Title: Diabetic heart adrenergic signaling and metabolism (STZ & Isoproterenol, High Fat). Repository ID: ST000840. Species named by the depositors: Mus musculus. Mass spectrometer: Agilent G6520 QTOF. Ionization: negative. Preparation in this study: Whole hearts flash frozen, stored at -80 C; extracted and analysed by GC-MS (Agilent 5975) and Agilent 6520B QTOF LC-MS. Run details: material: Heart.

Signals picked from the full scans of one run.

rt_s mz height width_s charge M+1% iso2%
906 421.229 6.9e2 29 - - -
907 249.037 1.4e3 11 - - -
907 365.231 1.1e3 18 - - -
907 347.096 9.0e2 9 - - -
907 177.038 8.1e2 26 - - -
907 211.079 7.8e2 9 - - -
908 250.983 1.2e3 32 - - -
908 530.318 1.0e3 40 - - -
908 257.926 9.3e2 22 - - -
908 505.283 8.8e2 7 - - -
909 198.956 1.6e3 52 - - -
909 423.277 9.3e2 60 - - -
909 499.287 8.0e2 20 - - -
909 289.910 7.8e2 51 - - -
910 432.269 1.3e3 11 - - -
910 470.262 1.2e3 9 - - -
910 174.058 1.1e3 11 - - -
910 448.274 1.0e3 47 - - -
911 530.315 8.1e2 23 - - -
911 431.278 7.3e2 39 - - -
912 176.048 1.5e3 37 - - -
912 116.959 1.3e3 9 - - -
912 253.022 6.8e2 8 - - -
913 249.041 1.3e3 14 - - -
913 405.160 1.1e3 54 - - -
913 275.107 9.1e2 17 - - -
913 196.995 7.7e2 42 - - -
913 192.070 7.0e2 48 - - -
914 283.265 7.9e2 12 - - -
914 289.912 6.9e2 5 - - -
915 501.270 1.5e3 30 - - -
915 276.051 1.0e3 80 - - -
915 326.028 8.8e2 9 - - -
915 391.257 7.0e2 15 - - -
916 491.276 1.2e3 7 - - -
916 274.883 8.5e2 64 - - -
916 603.960 8.2e2 7 - - -
916 671.338 6.9e2 9 - - -
917 565.321 7.4e2 19 - - -
917 465.260 7.3e2 9 - - -
918 233.046 1.2e3 22 - - -
918 504.290 1.1e3 20 - - -
918 505.271 1.0e3 6 - - -
918 290.907 9.1e2 37 - - -
918 477.278 8.5e2 8 - - -
918 192.071 7.6e2 32 - - -
919 618.347 7.2e2 32 - - -
919 472.249 7.1e2 10 - - -
920 517.281 1.0e3 29 - - -
920 361.187 6.9e2 18 - - -
921 259.980 7.1e2 35 - - -
922 406.250 8.4e2 66 - - -
922 404.234 8.3e2 22 - - -
922 316.061 7.7e2 15 - - -
922 502.266 7.0e2 16 - - -
923 450.304 1.0e3 22 - - -
923 289.070 7.6e2 5 - - -
924 209.936 1.3e3 67 - - -
925 476.334 1.2e3 19 - - -
925 529.290 9.4e2 64 - - -
926 174.061 9.6e2 36 - - -
926 365.225 8.7e2 12 - - -
927 249.038 1.2e3 15 - - -
927 475.300 1.0e3 21 - - -
927 283.268 7.4e2 22 - - -
928 459.305 1.2e3 18 - - -
929 176.046 1.3e3 38 - - -
929 331.106 7.0e2 7 - - -
930 635.358 1.4e3 85 - - -
930 442.137 7.6e2 28 - - -
931 257.927 9.2e2 32 - - -
931 637.348 8.2e2 25 - - -
931 365.233 7.5e2 9 - - -
932 432.267 9.5e2 25 - - -
932 329.095 8.2e2 47 - - -
932 464.272 6.9e2 6 - - -
933 364.240 9.2e2 45 - - -
933 531.304 7.9e2 11 - - -
934 336.901 1.6e3 108 - - -
934 159.846 1.4e3 88 - - -
934 136.895 9.4e2 5 - - -
934 177.035 6.8e2 13 - - -
935 470.258 1.3e3 239 - - -
935 270.902 8.8e2 11 - - -
935 619.353 7.8e2 6 - - -
935 691.982 7.5e2 14 - - -
936 250.983 1.2e3 43 - - -
936 132.869 7.2e2 15 - - -
937 155.948 1.1e3 49 - - -
937 219.847 8.9e2 33 - - -
937 474.268 7.7e2 6 - - -
937 285.098 6.9e2 13 - - -
938 136.893 1.1e3 28 - - -
938 253.019 9.4e2 17 - - -
939 347.094 1.1e3 22 - - -
939 170.834 1.0e3 113 - - -
939 513.296 9.2e2 21 - - -
940 450.308 1.2e3 24 - - -
940 248.977 8.2e2 8 - - -
940 404.233 8.1e2 49 - - -
